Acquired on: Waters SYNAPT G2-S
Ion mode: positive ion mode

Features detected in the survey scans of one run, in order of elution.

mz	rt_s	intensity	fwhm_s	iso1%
92.380	1795	4.3e2	10	-
671.433	1795	8.9e2	16	-
92.500	1795	8.4e2	7	-
92.414	1795	7.9e2	7	-
951.385	1795	7.5e2	2	-
315.053	1795	7.4e2	15	-
1137.086	1795	7.3e2	12	-
92.477	1795	5.9e2	4	-
510.382	1795	5.8e2	8	-
92.429	1795	5.0e2	8	-
93.666	1795	4.7e2	8	-
891.248	1796	7.2e2	3	-
1122.503	1796	6.0e2	4	152
92.342	1796	5.8e2	6	-
92.505	1796	7.6e2	6	-
92.308	1796	4.7e2	2	-
92.458	1797	1.0e3	5	-
1136.930	1797	9.8e2	5	-
1137.658	1797	8.7e2	4	-
92.360	1797	7.4e2	5	-
92.453	1797	7.3e2	6	-
92.530	1797	7.0e2	5	-
92.434	1797	5.9e2	4	-
92.352	1797	5.3e2	5	-
92.486	1797	5.1e2	9	-
92.558	1797	5.1e2	7	-
92.385	1797	5.0e2	8	-
93.534	1797	4.7e2	6	-
92.612	1797	4.5e2	10	-
92.473	1797	4.4e2	6	-
92.289	1797	4.4e2	7	-
92.396	1797	1.0e3	7	-
92.424	1797	9.7e2	5	-
92.391	1797	8.7e2	6	-
92.517	1797	7.8e2	6	-
92.552	1797	7.7e2	4	-
92.409	1797	6.4e2	5	-
92.563	1797	6.3e2	7	-
92.450	1797	6.2e2	8	-
92.535	1797	6.2e2	8	-
533.345	1797	6.1e2	12	36
92.418	1797	5.9e2	6	-
92.510	1797	5.9e2	9	-
92.546	1797	5.7e2	8	-
92.635	1797	5.4e2	7	-
92.312	1797	5.0e2	5	-
359.168	1797	4.9e2	17	-
93.559	1797	4.9e2	6	-
92.301	1797	4.7e2	10	-
92.621	1797	4.5e2	10	-
951.377	1799	1.0e3	23	-
1137.233	1799	9.4e2	6	-
494.354	1799	8.7e2	13	41
1136.790	1799	8.0e2	9	48
92.468	1799	6.8e2	7	-
92.525	1799	5.7e2	7	-
92.297	1799	5.6e2	9	-
593.233	1799	5.5e2	6	-
92.324	1799	4.8e2	9	-
892.259	1799	4.3e2	8	-
92.406	1800	7.1e2	3	-
92.445	1800	7.1e2	10	-
92.462	1800	6.7e2	8	-
92.375	1800	6.4e2	9	-
92.577	1800	5.2e2	6	-
345.971	1800	5.1e2	13	-
1028.450	1801	8.9e2	9	-
92.366	1801	7.0e2	6	-
92.339	1801	6.7e2	9	-
1105.530	1802	5.5e2	14	-
891.236	1804	5.7e2	8	-
1136.847	1804	7.8e2	5	103
1029.454	1804	7.0e2	3	-
1007.350	1804	6.6e2	4	-
1137.010	1804	6.4e2	2	-
766.434	1804	4.7e2	12	-
1090.417	1804	9.0e2	12	-
50.804	1804	6.5e2	4	-
50.871	1805	4.4e2	5	-
50.753	1806	7.2e2	3	-
50.694	1806	6.6e2	2	-
1107.352	1806	6.4e2	23	-
50.767	1806	6.1e2	11	-
750.376	1806	5.8e2	5	-
892.401	1806	5.4e2	5	-
374.196	1806	5.2e2	12	-
611.185	1806	6.5e2	13	-
50.658	1806	5.1e2	8	-
1007.339	1806	4.6e2	3	-
871.305	1806	6.5e2	26	-
50.806	1806	6.3e2	4	-
50.775	1806	4.9e2	6	-
50.732	1806	4.4e2	4	-
50.788	1806	4.3e2	12	-
969.401	1806	4.2e2	8	-
50.754	1807	8.4e2	2	-
50.729	1807	6.2e2	5	-
50.763	1807	6.0e2	7	-
1148.940	1807	5.6e2	5	-
50.907	1807	5.0e2	2	-
339.159	1807	4.9e2	30	-
50.707	1807	4.7e2	5	-
952.369	1807	4.7e2	3	-
359.174	1807	4.4e2	7	-
50.817	1807	8.6e2	3	-
507.367	1807	8.3e2	12	-
50.771	1807	8.3e2	4	-
97.099	1807	7.0e2	5	-
1106.530	1807	5.7e2	6	-
50.647	1807	5.0e2	4	-
195.029	1807	4.9e2	4	-
530.390	1807	4.7e2	3	-
851.363	1808	9.8e2	19	46
1149.942	1808	9.1e2	1	-
50.811	1808	7.3e2	5	-
97.144	1808	6.3e2	4	-
50.833	1808	6.0e2	8	-
268.977	1808	4.7e2	6	-
50.686	1808	9.6e2	2	-
97.162	1808	9.2e2	7	-
97.049	1808	9.0e2	3	-
511.359	1808	7.9e2	8	-
97.135	1808	7.0e2	7	-
50.828	1808	7.0e2	4	-
50.711	1808	6.4e2	9	-
50.677	1808	6.1e2	6	-
1106.347	1808	5.4e2	6	-
572.486	1808	4.7e2	12	-
1105.527	1808	4.5e2	9	-
762.376	1808	4.3e2	9	-
50.721	1808	9.9e2	3	-
952.382	1808	8.9e2	8	-
97.024	1808	8.8e2	4	-
97.174	1808	8.1e2	7	-
97.039	1808	8.0e2	5	-
1007.348	1808	7.7e2	10	-
97.298	1808	7.4e2	7	-
50.680	1808	7.2e2	5	-
97.092	1808	7.1e2	6	-
50.863	1808	7.1e2	1	-
97.167	1808	7.0e2	4	-
50.850	1808	7.0e2	4	-
97.120	1808	6.7e2	3	-
50.796	1808	6.7e2	4	-
50.689	1808	6.3e2	7	-
50.838	1808	6.2e2	3	-
97.226	1808	6.1e2	2	-
50.894	1808	5.8e2	4	-
97.199	1808	5.8e2	6	-
50.856	1808	5.6e2	1	-
894.412	1808	5.5e2	11	-
97.273	1808	5.4e2	6	-
50.699	1808	5.3e2	2	-
50.814	1808	5.2e2	13	-
822.350	1808	4.9e2	11	77
775.304	1808	4.8e2	14	-
50.902	1808	4.6e2	2	-
97.084	1809	9.0e2	7	-
97.151	1809	8.9e2	5	-
754.323	1809	7.4e2	1	-
97.044	1809	7.3e2	7	-
97.063	1809	6.2e2	8	-
97.129	1809	6.0e2	4	-
97.204	1809	5.0e2	8	-
97.287	1809	5.0e2	3	-
98.306	1809	5.0e2	6	-
50.618	1809	4.3e2	4	-
911.330	1809	1.0e3	6	41
97.212	1809	9.4e2	3	-
97.104	1809	9.2e2	2	-
97.252	1809	9.0e2	5	-
97.029	1809	8.2e2	7	-
97.155	1809	7.9e2	6	-
889.230	1809	7.8e2	11	73
97.072	1809	7.7e2	3	-
1029.453	1809	7.0e2	5	-
97.098	1809	7.0e2	10	-
50.697	1809	6.8e2	11	-
97.265	1809	6.5e2	6	-
50.666	1809	6.3e2	3	-
97.218	1809	6.2e2	3	-
50.750	1809	5.9e2	2	-
97.278	1809	4.9e2	7	-
50.885	1809	4.8e2	2	-
731.366	1809	4.6e2	8	-
949.389	1809	4.5e2	11	-
892.247	1809	4.5e2	22	-
96.981	1809	4.4e2	6	-
98.128	1809	4.3e2	6	-
97.087	1809	1.0e3	4	-
97.243	1809	9.3e2	6	-
97.115	1809	9.2e2	6	-
50.715	1809	8.2e2	4	-
97.195	1809	8.0e2	8	-
97.329	1809	7.7e2	6	-
97.078	1809	7.5e2	7	-
97.109	1809	7.0e2	7	-
50.779	1809	6.9e2	9	-
948.372	1809	6.3e2	3	-
97.005	1809	5.8e2	4	-
97.354	1809	5.3e2	3	-
1151.680	1809	5.3e2	8	-
96.977	1809	5.1e2	6	-
97.054	1809	4.7e2	9	-
97.342	1809	4.6e2	3	-
97.303	1809	4.6e2	6	-
96.916	1809	4.3e2	8	-
97.032	1810	6.9e2	7	-
97.019	1810	6.0e2	7	-
97.260	1810	5.7e2	6	-
750.363	1810	5.6e2	6	-
96.986	1810	4.2e2	8	-
494.353	1813	9.2e2	10	-
1151.854	1813	8.3e2	7	-
1149.088	1813	6.8e2	11	-
716.324	1813	6.4e2	6	-
397.162	1815	7.4e2	8	-
754.329	1815	7.3e2	15	-
772.297	1815	5.2e2	22	-
383.314	1815	5.1e2	14	-
550.322	1815	4.9e2	6	-
53.714	1815	6.3e2	2	-
53.794	1815	4.9e2	2	-
537.251	1816	7.9e2	19	-
375.181	1816	6.4e2	9	-
53.725	1816	4.9e2	7	-
53.821	1816	7.8e2	3	-
53.752	1816	7.5e2	3	-
53.701	1816	7.5e2	5	-
1007.337	1816	6.9e2	2	-
372.189	1816	5.4e2	4	-
53.647	1817	6.3e2	9	-
53.746	1817	5.5e2	6	-
53.770	1817	4.8e2	8	-
1029.456	1817	4.5e2	3	-
53.743	1817	7.1e2	3	-
889.235	1817	6.1e2	8	-
53.643	1817	5.7e2	5	-
612.190	1817	4.5e2	2	-
53.697	1818	9.5e2	5	-
771.306	1818	8.8e2	6	24
53.766	1818	8.3e2	5	-
53.715	1818	7.8e2	4	-
53.633	1818	7.5e2	5	-
53.673	1818	6.8e2	4	-
53.738	1818	5.9e2	4	-
243.287	1818	5.3e2	4	-
53.811	1818	5.2e2	3	-
53.638	1818	5.2e2	6	-
1070.315	1818	4.9e2	6	-
54.391	1818	4.6e2	4	-
53.694	1818	1.0e3	5	-
53.629	1818	7.1e2	7	-
1165.701	1818	4.9e2	6	-
53.560	1818	4.6e2	4	-
53.612	1819	7.8e2	2	-
531.402	1819	7.7e2	5	-
1078.822	1819	7.5e2	7	-
53.657	1819	6.5e2	5	-
53.676	1819	8.5e2	2	-
53.773	1819	7.8e2	1	-
294.010	1819	7.5e2	31	-
101.908	1819	6.8e2	8	-
53.683	1819	6.6e2	7	-
53.626	1819	6.2e2	8	-
53.595	1819	6.1e2	5	-
53.621	1819	6.0e2	4	-
53.704	1819	6.0e2	7	-
101.876	1819	5.6e2	5	-
53.785	1819	5.5e2	4	-
101.929	1819	4.7e2	13	-
53.608	1819	4.6e2	7	-
53.756	1819	4.6e2	4	-
1164.524	1819	4.6e2	3	-
53.802	1819	4.4e2	10	-
53.579	1819	4.4e2	5	-
832.292	1819	4.3e2	2	-
1162.092	1819	1.0e3	3	-
435.147	1819	8.0e2	27	-
1008.353	1819	5.8e2	2	-
53.708	1819	5.5e2	8	-
102.088	1819	5.5e2	6	-
101.971	1819	5.2e2	3	-
53.728	1819	5.1e2	10	-
53.749	1819	4.9e2	2	-
833.270	1819	4.6e2	17	-
530.149	1819	4.5e2	4	-
101.814	1819	4.4e2	10	-
371.184	1819	8.6e2	6	-
1165.686	1819	8.0e2	3	91
101.940	1819	7.8e2	6	-
510.378	1819	7.2e2	6	-
1166.034	1819	6.8e2	3	-
53.763	1819	6.5e2	5	-
53.603	1819	5.9e2	4	-
53.711	1819	5.8e2	3	-
988.429	1819	5.7e2	4	-
1162.379	1819	5.7e2	8	-
101.853	1819	5.6e2	11	-
1079.822	1819	5.4e2	8	-
53.805	1819	4.8e2	5	-
530.389	1819	4.7e2	6	-
54.428	1819	4.6e2	3	-
53.670	1819	4.4e2	4	-
101.859	1821	1.0e3	3	28
102.092	1821	9.1e2	3	-
214.253	1821	8.9e2	19	-
101.964	1821	7.4e2	8	-
101.912	1821	6.2e2	9	-
775.299	1821	5.9e2	25	-
101.923	1821	5.6e2	7	-
889.223	1821	5.5e2	6	-
101.904	1821	5.3e2	4	-
815.291	1821	4.9e2	4	-
727.399	1821	4.4e2	25	-
101.885	1822	7.7e2	6	-
102.049	1822	5.3e2	5	-
101.745	1822	4.4e2	6	-
891.234	1822	4.2e2	21	-
1162.230	1822	9.0e2	4	-
1162.512	1822	8.5e2	2	-
53.734	1822	8.3e2	8	-
1166.021	1822	7.7e2	5	-
101.948	1822	7.4e2	9	-
101.969	1822	7.2e2	7	24
101.844	1822	7.2e2	4	-
101.997	1822	6.6e2	6	-
101.804	1822	6.5e2	4	-
101.979	1822	6.5e2	7	-
53.690	1822	6.2e2	8	-
1161.239	1822	5.0e2	8	-
1050.380	1822	4.5e2	9	-
968.404	1822	4.3e2	24	-
101.918	1822	9.9e2	6	-
101.796	1822	9.2e2	5	-
101.879	1822	7.3e2	3	-
102.044	1822	7.3e2	4	-
102.005	1822	7.3e2	4	-
102.023	1822	7.1e2	6	-
103.034	1822	7.1e2	6	-
101.896	1822	7.0e2	5	-
102.053	1822	6.0e2	9	-
101.872	1822	5.8e2	4	-
101.945	1822	5.1e2	2	-
832.266	1822	5.1e2	1	-
102.110	1822	4.3e2	4	-
101.800	1823	5.7e2	9	-
102.141	1823	5.7e2	8	-
101.740	1823	4.5e2	2	-
101.848	1823	7.2e2	7	-
1078.815	1823	6.7e2	13	-
529.399	1823	6.1e2	6	-
102.014	1823	5.4e2	7	-
101.809	1823	5.4e2	9	-
101.821	1823	5.3e2	10	-
101.985	1823	5.3e2	6	-
102.041	1823	4.8e2	6	-
491.111	1823	4.4e2	6	-
762.384	1824	8.8e2	17	-
102.082	1824	7.4e2	3	-
101.933	1824	7.3e2	5	-
593.238	1824	7.3e2	11	-
831.282	1824	5.6e2	6	-
511.363	1825	1.0e3	10	-
1069.315	1825	9.5e2	17	-
50.791	1825	9.2e2	6	-
101.865	1825	7.5e2	10	-
952.373	1825	7.2e2	8	-
419.315	1825	7.0e2	12	-
1162.092	1825	6.5e2	7	-
831.257	1825	6.4e2	4	-
1161.384	1825	5.8e2	9	-
892.252	1825	4.4e2	15	-
772.301	1825	4.4e2	20	-
533.344	1827	7.3e2	5	-
51.047	1827	7.2e2	5	-
56.615	1827	7.2e2	4	-
50.957	1827	6.8e2	6	-
50.830	1827	6.3e2	5	-
572.488	1827	5.7e2	22	-
642.326	1827	5.2e2	23	-
751.370	1827	5.1e2	20	-
457.271	1827	5.0e2	22	-
50.771	1827	4.8e2	8	-
51.736	1827	4.8e2	5	-
51.053	1827	4.8e2	6	-
832.424	1827	4.5e2	5	-
473.398	1827	4.3e2	7	-
181.034	1827	4.3e2	7	-
50.804	1828	1.0e3	6	-
50.884	1828	9.4e2	5	-
612.182	1828	8.9e2	28	-
50.889	1828	8.1e2	7	-
1180.360	1828	7.6e2	9	-
50.874	1828	7.6e2	5	-
50.979	1828	7.1e2	7	-
537.246	1828	6.2e2	9	-
50.757	1828	5.7e2	10	-
50.871	1828	9.9e2	4	-
50.795	1828	8.6e2	4	-
